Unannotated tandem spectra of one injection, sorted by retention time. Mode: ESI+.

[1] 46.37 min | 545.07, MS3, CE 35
# TOP [over 50%]
488.5565 530.8965 531.5010
# MID [5 to 20%]
407.1179 439.0919 464.4850 468.0354 474.3561 500.6330 512.5038 521.7682
# LOW [up to 5%]
274.2344 383.9235 431.9542 471.4860 479.1085 496.0097

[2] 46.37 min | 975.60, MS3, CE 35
# TOP [over 50%]
674.5033 947.6909
# MID [5 to 20%]
279.3543 349.1412 370.0462 407.4662 464.3527 481.4021 538.1889 569.1849 578.2263 635.3450 678.4822 722.4992 737.5892 747.2961 765.5132 821.3608 822.5629 913.7205 956.8632 957.4711
# LOW [up to 5%]
589.6433 666.5735 694.6412 762.7613 776.4380 833.8234

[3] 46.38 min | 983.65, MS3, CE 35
# TOP [over 50%]
576.4889 723.3170 772.3010
# MID [5 to 20%]
323.7922 337.2353 512.3436 528.4154 562.4567 575.8741 688.8669 744.3470 820.3585 921.7163
# LOW [up to 5%]
896.5817

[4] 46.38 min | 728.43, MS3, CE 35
# TOP [over 50%]
710.4195 711.3682
# HIGH [20 to 50%]
693.4343
# MID [5 to 20%]
499.4097 582.3091 600.6046
# LOW [up to 5%]
481.3709 564.4459 692.6375

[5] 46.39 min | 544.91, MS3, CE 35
# TOP [over 50%]
488.5748 531.1154
# MID [5 to 20%]
460.0461 464.2352 474.6929 512.2611
# LOW [up to 5%]
211.1128 403.3771 495.4611

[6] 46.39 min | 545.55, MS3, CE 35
# TOP [over 50%]
488.4790 531.1041
# MID [5 to 20%]
459.9645 464.4126 512.4301
# LOW [up to 5%]
474.3651 489.4825 531.8475

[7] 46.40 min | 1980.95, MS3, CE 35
# TOP [over 50%]
1971.9690 1974.0784
# HIGH [20 to 50%]
1872.1462 1893.3789 1949.6101
# MID [5 to 20%]
1889.5554 1915.2493 1921.3318 1926.8215 1930.3516 1935.8821 1938.1841 1955.4036 1959.7832 1960.3867 1967.9709 1975.4670 1976.1492 1979.3765
# LOW [up to 5%]
1902.8450 1920.2378 1923.9773 1927.4556 1931.2800 1945.5945 1951.0300 1962.7412 1963.5215

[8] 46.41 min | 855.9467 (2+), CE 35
# TOP [over 50%]
709.8785 747.9154 836.1512 840.8012 984.3294 1002.7192 1021.5998 1197.2092 1694.4296
# HIGH [20 to 50%]
394.0782 485.5945 684.7661 731.9725 797.8764 825.6144 981.3150 1049.5591 1090.5088 1297.8511 1347.7097 1705.9550
# MID [5 to 20%]
650.3781 723.5927 767.5906 792.4875 891.2089 975.4497 1708.6041

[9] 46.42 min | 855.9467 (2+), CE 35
# TOP [over 50%]
728.4887 983.6205
# HIGH [20 to 50%]
820.4934 891.5046
# MID [5 to 20%]
576.3380 710.4601 711.4000 1082.6161 1499.7052
# LOW [up to 5%]
693.3281 838.1465 873.3237 1135.4031

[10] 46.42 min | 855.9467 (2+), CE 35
# TOP [over 50%]
728.3163 983.4985 984.5707
# HIGH [20 to 50%]
729.3146
# MID [5 to 20%]
693.6356 710.3915 711.4218 742.8217 751.0220 821.5645 846.1442 865.7861 891.3299 892.5403 936.8904 1083.4612 1084.0996 1500.8257
# LOW [up to 5%]
576.2840 577.2964 611.2226 712.4785 720.1412 921.2036 1017.8327 1028.7539 1135.6399 1182.2887

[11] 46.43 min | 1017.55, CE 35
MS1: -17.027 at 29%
# TOP [over 50%]
640.5164 787.5304 886.4148
# MID [5 to 20%]
323.2291 656.4690 700.4782 858.6564 868.5386 947.0172 991.3783
# LOW [up to 5%]
509.4730 769.4335 954.3237 999.6991

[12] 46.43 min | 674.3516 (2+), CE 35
# TOP [over 50%]
608.8350
# HIGH [20 to 50%]
552.2894 1103.5682
# MID [5 to 20%]
463.2037 594.9455 599.7947 609.4914 651.5908 885.5256 956.5415
# LOW [up to 5%]
245.1353 543.6883 571.1622 757.3414

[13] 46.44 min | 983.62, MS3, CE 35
# TOP [over 50%]
576.3149 723.4011
# HIGH [20 to 50%]
365.1825 772.3835
# MID [5 to 20%]
337.4264 512.0719 512.6988 562.3473 602.2275 685.5063 744.7594
# LOW [up to 5%]
466.3651 754.4194 965.6482

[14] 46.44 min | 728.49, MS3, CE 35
# TOP [over 50%]
710.4069 711.4263
# MID [5 to 20%]
282.2071 538.6430 581.4694 582.1797 600.4633 666.0309 693.5762
# LOW [up to 5%]
430.1717 481.0477 540.1497 692.9636

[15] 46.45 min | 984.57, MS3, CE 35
# TOP [over 50%]
365.2776 576.6411 577.5535
# HIGH [20 to 50%]
366.2054 512.3593 723.4617 724.1672 773.6738
# MID [5 to 20%]
337.3039 338.3554 400.2372 545.5664 618.5500 631.4725 965.7079 966.9846 972.9154

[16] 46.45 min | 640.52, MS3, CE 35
# TOP [over 50%]
491.3970 509.4011
# HIGH [20 to 50%]
412.1508 481.4138 543.3676 622.3951
# MID [5 to 20%]
305.0142 323.2342 392.3692 394.2710 410.6473 428.3149 456.1235 463.0126 479.3051 525.0256 527.5122 553.4481 593.9233
# LOW [up to 5%]
198.9530 296.2775 311.1837 315.2193 382.4019 383.1734 446.4667 463.6782 604.4835

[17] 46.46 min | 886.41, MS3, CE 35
# TOP [over 50%]
868.3677 869.4680
# HIGH [20 to 50%]
323.2391 410.0824 509.4472 608.5208 851.4199 858.2195
# MID [5 to 20%]
340.1938 377.1468 392.4039 470.1676 491.5544 496.0453 529.0935 553.3865 580.3963 581.1409 642.4919 661.5182 710.2921 739.3652 739.9660 769.6784 787.2236 840.8696 841.8920 856.5472

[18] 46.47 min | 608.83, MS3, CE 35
# TOP [over 50%]
543.4368 570.8992 594.9294 599.8649
# HIGH [20 to 50%]
520.4858 544.6788 552.2691
# MID [5 to 20%]
339.4368 477.6579 479.2220 488.3867 495.0731 511.8870 525.8411 529.6970 530.9373 534.2672 535.0747 553.3340 577.4201 585.4152 586.8898 591.9512 600.5402
# LOW [up to 5%]
413.7485 502.2649 503.8764 538.2462

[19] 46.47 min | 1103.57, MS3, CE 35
# TOP [over 50%]
1075.5527
# HIGH [20 to 50%]
1085.5382
# MID [5 to 20%]
327.0559 547.3090 555.6708 694.3687 741.6633 765.1935 868.7672 938.5625 972.5590 1031.6873
# LOW [up to 5%]
577.1952 634.2333 874.8019 875.9519 896.1116 912.0005 939.6875 956.7562 1009.8101 1032.7120 1086.2029

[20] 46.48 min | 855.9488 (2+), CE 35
# TOP [over 50%]
983.4610 992.1245 1191.1830
# HIGH [20 to 50%]
604.3745 728.1318 730.9471 753.6838 766.2797 818.1461 820.5005 837.1740 903.4951 1001.0151 1481.7725
# MID [5 to 20%]
403.1052 550.3776 710.4493 711.3316 781.1736 786.6698 838.5786 840.7280 891.7433 924.1984 1232.7124 1576.2899 1675.9558 1683.9132

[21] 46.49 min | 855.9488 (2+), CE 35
# TOP [over 50%]
728.3836 983.4654
# MID [5 to 20%]
576.4661 629.2946 710.5430 711.6926 747.6981 820.3618 844.2242 873.6180 891.4153 1082.5183 1135.5205 1499.6063
# LOW [up to 5%]
573.4861 582.3100 732.0687 774.9584 789.7001 799.1453 882.7073 958.5120 984.4130 1038.6785 1080.4113 1107.5677

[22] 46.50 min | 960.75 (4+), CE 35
# TOP [over 50%]
1166.8223
# MID [5 to 20%]
1117.7405 1870.7814 1930.0514 1970.0712 1977.7810 1981.0867 1981.9303 1986.2130 1990.3011 1993.1423 1999.3566
# LOW [up to 5%]
341.2012 942.9794 1167.5518 1199.1620 1959.5802 1973.9440 1994.1696 1994.8297 1996.3929

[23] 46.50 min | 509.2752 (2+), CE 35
# TOP [over 50%]
434.7426 640.4906 700.3859 886.5369
# HIGH [20 to 50%]
378.1244 443.6536
# MID [5 to 20%]
186.9756 231.1053 318.0007 475.3647 486.3188 491.3430 543.3959 656.5105 769.5383 787.5142
# LOW [up to 5%]
333.2612 396.2580 500.2708 638.4500

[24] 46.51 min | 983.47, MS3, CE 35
# TOP [over 50%]
576.4964 772.4047
# HIGH [20 to 50%]
723.5325 744.3951
# MID [5 to 20%]
365.1193 528.4144 562.3059 965.7269
# LOW [up to 5%]
820.6093 896.4313

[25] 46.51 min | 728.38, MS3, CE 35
# TOP [over 50%]
710.3731
# HIGH [20 to 50%]
499.3102
# MID [5 to 20%]
222.0049 401.2188 538.1529 564.8307 613.8848 711.6412

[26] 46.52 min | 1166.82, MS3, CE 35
# TOP [over 50%]
1096.7050 1117.7749
# HIGH [20 to 50%]
1068.4183 1074.2820 1094.7124 1129.0331
# MID [5 to 20%]
594.3960 645.1857 742.5649 889.4509 903.2358 904.7186 909.6157 964.8431 969.6495 985.2177 998.6266 1001.3594 1033.8966 1046.1954 1049.6978 1054.5751 1108.4890 1127.2000 1134.1010 1145.5269 1151.8262 1154.9532

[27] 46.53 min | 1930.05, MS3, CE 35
# TOP [over 50%]
1889.9119
# HIGH [20 to 50%]
1864.0898 1881.6353 1922.7527
# MID [5 to 20%]
1838.8110 1854.0388 1861.2766 1866.7454 1873.0437 1876.8123 1880.2939 1884.0146 1894.6750 1904.7222 1907.9038 1918.4446 1923.5530 1924.7522 1925.7476
# LOW [up to 5%]
1774.8469 1847.5750 1877.8047 1889.1350 1892.7063 1910.1223 1928.5037

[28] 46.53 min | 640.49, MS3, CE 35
# TOP [over 50%]
323.2910 410.2216 481.4199 491.3173 509.4164 543.4120
# HIGH [20 to 50%]
264.8619 279.2452 297.2803 315.2317 341.3386 394.3096 412.2015 428.3032 463.2727 479.4178 527.3626 622.4667
# MID [5 to 20%]
216.2710 226.1762 231.2573 295.5187 305.2778 364.9462 411.2285 451.6737 490.4601 577.3858

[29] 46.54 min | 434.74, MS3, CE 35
# TOP [over 50%]
385.2484
# MID [5 to 20%]
268.1047 323.3112

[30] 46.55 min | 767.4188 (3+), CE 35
# TOP [over 50%]
1990.1774
# MID [5 to 20%]
988.0090 1995.7152
# LOW [up to 5%]
988.6929 1852.2357 1911.0018 1966.9911 1970.8549 1976.6976 1988.0814 1992.6448 1997.6658

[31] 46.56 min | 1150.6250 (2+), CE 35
# TOP [over 50%]
1909.2507 1975.0260 1994.1302
# HIGH [20 to 50%]
1832.3405 1905.4084 1917.0886 1966.8323 1969.8215 1972.7499 1973.8900 1976.0686 1981.3820 1985.3679 1990.5911 1998.8933
# MID [5 to 20%]
988.2426 1036.8567 1522.8700 1814.9515 1840.4525 1849.8695 1896.6505 1915.0540 1943.7491 1953.8973 1957.4821 1961.2400 1988.7579

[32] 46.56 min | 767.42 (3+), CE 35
# TOP [over 50%]
1991.0623 1992.2610
# HIGH [20 to 50%]
988.0286 1833.0729 1918.3918 1958.1361 1963.2826 1999.8459
# MID [5 to 20%]
1862.8885 1882.3612 1895.2097 1902.4249 1934.3206 1938.6051 1944.4908 1953.9591 1958.9094 1966.7799 1968.3407 1978.7272 1981.6652 1986.9254 1988.1652 1989.5150 1990.3466 1993.0353 1996.9542 1998.1815

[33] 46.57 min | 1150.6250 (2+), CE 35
# TOP [over 50%]
1974.9143 1975.5642 1978.6277 1992.7501
# HIGH [20 to 50%]
979.4003 987.9865 1522.7446 1903.6244 1915.1456 1957.1989 1964.7343 1980.4612 1986.5521 1987.2292
# MID [5 to 20%]
778.4938 1001.1599 1807.5819 1838.6222 1909.8373 1928.0443 1930.6516 1950.7664 1951.3878 1953.2522 1953.9690 1965.8361 1989.3347 1998.8348

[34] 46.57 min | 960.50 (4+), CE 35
# TOP [over 50%]
1166.7244 1856.8007 1932.3893 1939.7853 1988.6433 1992.8988 1998.8635
# HIGH [20 to 50%]
1977.8820 1990.9958
# MID [5 to 20%]
1117.7242 1894.5382 1923.9391 1926.1849 1931.2655 1937.3890 1945.7386 1947.5172 1951.1764 1962.8439 1965.4998 1967.9240 1973.9103 1975.8811 1976.7865 1984.6863 1996.6604 1997.5360
# LOW [up to 5%]
1978.5846

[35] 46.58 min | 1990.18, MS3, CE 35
# TOP [over 50%]
1926.4224 1963.8528 1969.4338
# HIGH [20 to 50%]
1883.6636 1899.5930 1946.9324 1948.3193 1951.6868 1966.3892 1970.3655 1972.7925 1974.3401 1976.7581 1977.4255 1980.9294
# MID [5 to 20%]
1837.1741 1865.0864 1935.3784 1942.7097 1957.0542 1958.5596 1961.1741 1967.2073 1971.1433 1978.3394 1983.2483 1986.3552 1988.4763

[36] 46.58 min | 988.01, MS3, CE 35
# TOP [over 50%]
970.6650
# HIGH [20 to 50%]
756.9644 848.2886 866.0016 906.5612 915.6670 929.6333
# MID [5 to 20%]
653.4976 752.6999 773.4298 805.5413 806.7070 840.0934 852.0312 857.0603 857.7275 870.6351 875.7443 888.2861 898.9067 921.7708 922.5045 931.2280 935.6025 948.0039 961.6067 971.3929 974.3590

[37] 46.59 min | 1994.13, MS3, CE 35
# TOP [over 50%]
1974.4280 1983.0481
# HIGH [20 to 50%]
1942.5796 1987.5012
# MID [5 to 20%]
1894.5708 1907.8728 1911.1157 1912.0178 1915.6177 1917.8552 1926.5000 1935.0767 1938.5715 1940.8562 1946.6355 1952.4431 1955.5642 1959.5793 1965.4050 1966.6350 1970.2048 1975.0640 1978.3994 1980.5420 1984.5193 1989.5115 1991.5215 1992.2378

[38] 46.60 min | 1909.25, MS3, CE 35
# TOP [over 50%]
1900.6045 1907.2629
# HIGH [20 to 50%]
1876.2153 1883.2119 1903.6956
# MID [5 to 20%]
1742.3977 1785.7551 1821.5364 1858.0618 1872.3660 1874.3794 1885.2126 1886.9958 1896.4993 1901.3972 1904.6580 1905.3750
# LOW [up to 5%]
1562.0317 1712.1487 1775.4395 1832.8740 1834.8889 1842.6831 1852.7153 1878.8042

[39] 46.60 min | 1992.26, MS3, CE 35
# TOP [over 50%]
1985.4565 1988.7874
# HIGH [20 to 50%]
1944.0371 1977.1272 1988.0034
# MID [5 to 20%]
1873.7852 1880.0981 1884.5723 1909.6223 1920.0227 1921.7134 1923.1292 1947.4641 1951.5105 1956.6643 1958.0015 1959.2119 1961.1975 1962.5349 1963.5178 1971.5652 1972.2312 1979.6409
# LOW [up to 5%]
1915.0378 1924.1953 1966.0288 1969.8140 1986.4956

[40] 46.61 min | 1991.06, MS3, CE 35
# TOP [over 50%]
1954.4597 1969.4485 1977.5630
# HIGH [20 to 50%]
1943.3154 1945.3394 1951.5769 1956.6040 1970.5198 1971.6716 1975.4993
# MID [5 to 20%]
1891.5566 1915.3196 1929.0315 1932.0173 1933.0042 1934.6953 1939.3640 1941.3975 1948.5212 1957.7310 1959.0500 1960.8281 1963.5662 1968.0039 1984.7681 1985.5833 1986.4500 1989.1160

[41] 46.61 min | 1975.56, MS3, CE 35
# TOP [over 50%]
1940.6289 1961.0471
# HIGH [20 to 50%]
1904.4177 1912.9524 1924.0403 1938.2224 1947.4397 1955.9011
# MID [5 to 20%]
1836.1965 1849.0520 1871.0215 1897.9067 1901.0598 1905.5710 1911.6643 1914.7605 1928.0542 1931.1448 1933.6033 1942.3035 1944.4729 1945.4026 1957.0896 1958.0906 1958.7205 1965.0627 1969.9851 1971.1545

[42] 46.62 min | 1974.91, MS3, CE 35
# TOP [over 50%]
1955.6804 1971.4978 1974.8994
# HIGH [20 to 50%]
1891.3147 1938.0403 1944.4666 1967.1873
# MID [5 to 20%]
1818.1404 1869.7119 1871.9641 1887.0442 1899.5669 1925.5740 1929.0588 1932.2646 1935.5374 1951.4507 1953.0686 1954.2078 1958.7910 1961.6511 1972.3010
# LOW [up to 5%]
1768.1521 1862.7319 1904.4160 1914.0491 1922.2104 1940.5461

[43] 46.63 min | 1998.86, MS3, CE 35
# TOP [over 50%]
1941.3992
# HIGH [20 to 50%]
1937.2202 1963.8958 1969.2822 1978.8418 1981.9409 1993.8665
# MID [5 to 20%]
1842.4312 1880.3796 1898.1516 1921.5654 1929.6082 1930.4541 1935.6345 1939.0569 1944.5020 1946.1658 1950.6570 1952.3142 1954.7253 1972.1536 1972.9280 1976.7600 1981.1228 1985.8726 1987.8577 1992.5061 1996.6111

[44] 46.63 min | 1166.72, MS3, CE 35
# TOP [over 50%]
1094.8296 1117.7651
# HIGH [20 to 50%]
895.9482 904.6152 1111.8911 1114.4519 1136.4548 1145.3132
# MID [5 to 20%]
691.4168 807.4789 847.4132 915.4510 922.6028 1009.4963 1053.2930 1069.4470 1121.6584 1127.6803
# LOW [up to 5%]
673.3013 917.7468 931.5831

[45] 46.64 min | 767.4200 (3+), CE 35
# TOP [over 50%]
988.1832
# HIGH [20 to 50%]
1940.8279 1976.7546 1991.9406
# MID [5 to 20%]
326.2925 979.3440 1036.5684 1725.5306 1932.1750 1955.8933 1971.8148 1981.5602 1982.5203 1985.7367 1987.9691 1993.3894 1996.5138 1999.5404
# LOW [up to 5%]
1867.2325 1931.5067 1933.5852 1939.6830 1942.8108 1966.8519 1970.5304 1977.9183 1978.6935 1985.0916

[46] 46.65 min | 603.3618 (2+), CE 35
# TOP [over 50%]
576.3222
# HIGH [20 to 50%]
561.3861 585.2653
# MID [5 to 20%]
545.0668 577.1834
# LOW [up to 5%]
470.5115 530.9166 1041.6960

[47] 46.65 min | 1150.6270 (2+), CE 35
# TOP [over 50%]
1974.0699 1975.0687
# HIGH [20 to 50%]
988.1011 1522.8435 1976.0964
# MID [5 to 20%]
326.3015 778.4676 919.7389 979.5994 1001.1532 1036.6544 1913.9973 1939.9733 1945.4807 1958.3558 1965.6042 1983.0350 1987.2864 1989.5637 1992.8785 1995.5060 1998.5262
# LOW [up to 5%]
974.1592 1523.9104 1928.8275 1932.6862 1954.0525 1988.5270

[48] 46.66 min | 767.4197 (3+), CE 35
# TOP [over 50%]
988.0645 1930.7411 1968.5662 1983.1287
# HIGH [20 to 50%]
1932.8146 1943.2537 1944.8016 1954.2297 1963.4540 1987.7030 1997.4670 1998.7860
# MID [5 to 20%]
1657.6918 1880.4153 1895.4818 1900.2869 1904.3109 1917.5100 1936.7880 1957.0256 1964.9562 1972.2513 1975.1116 1979.7477 1984.0706 1989.0839 1995.6633 1999.3969

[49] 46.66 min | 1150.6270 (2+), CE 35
# TOP [over 50%]
1936.2455 1969.4963 1975.0189
# HIGH [20 to 50%]
987.9888 1522.7830 1959.1566 1990.2845 1996.9071
# MID [5 to 20%]
778.6862 919.5524 979.4160 1028.0344 1108.7302 1110.8269 1877.2585 1899.6926 1932.3524 1938.6931 1952.7484 1955.2128 1981.9393 1986.2697 1987.1234 1991.2278 1992.0302 1996.2151 1998.5076 1999.3719

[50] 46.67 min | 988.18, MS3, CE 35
# TOP [over 50%]
970.4597 974.0537
# HIGH [20 to 50%]
756.8830 808.2991 838.6157 857.3997 866.0084 897.7745 906.7421 938.4855 965.0287 971.2213
# MID [5 to 20%]
357.2308 708.4668 757.5636 800.2819 829.3575 833.5470 861.8259 866.9708 872.8547 916.1555 922.5925 930.1929 934.6593 939.4327 944.6162 961.6028

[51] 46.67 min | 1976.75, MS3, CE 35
# TOP [over 50%]
1965.7546 1970.3499
# HIGH [20 to 50%]
1885.7874 1932.1443 1955.8398 1960.1790 1962.2009
# MID [5 to 20%]
1764.1594 1867.6335 1876.4407 1890.1506 1903.2161 1926.4797 1934.5627 1935.2261 1941.2156 1945.3870 1946.3962 1956.4458 1961.1860 1963.3645 1964.3826 1965.0947 1966.5525 1967.3247 1972.9963 1973.9050
# LOW [up to 5%]
1928.2039

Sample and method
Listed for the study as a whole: food metagenome, blank sample
Instrument: LTQ-FT (Thermo Fisher Scientific)
Sample: food: Lactic acid bacteria beverages; organism: food metagenome
Study: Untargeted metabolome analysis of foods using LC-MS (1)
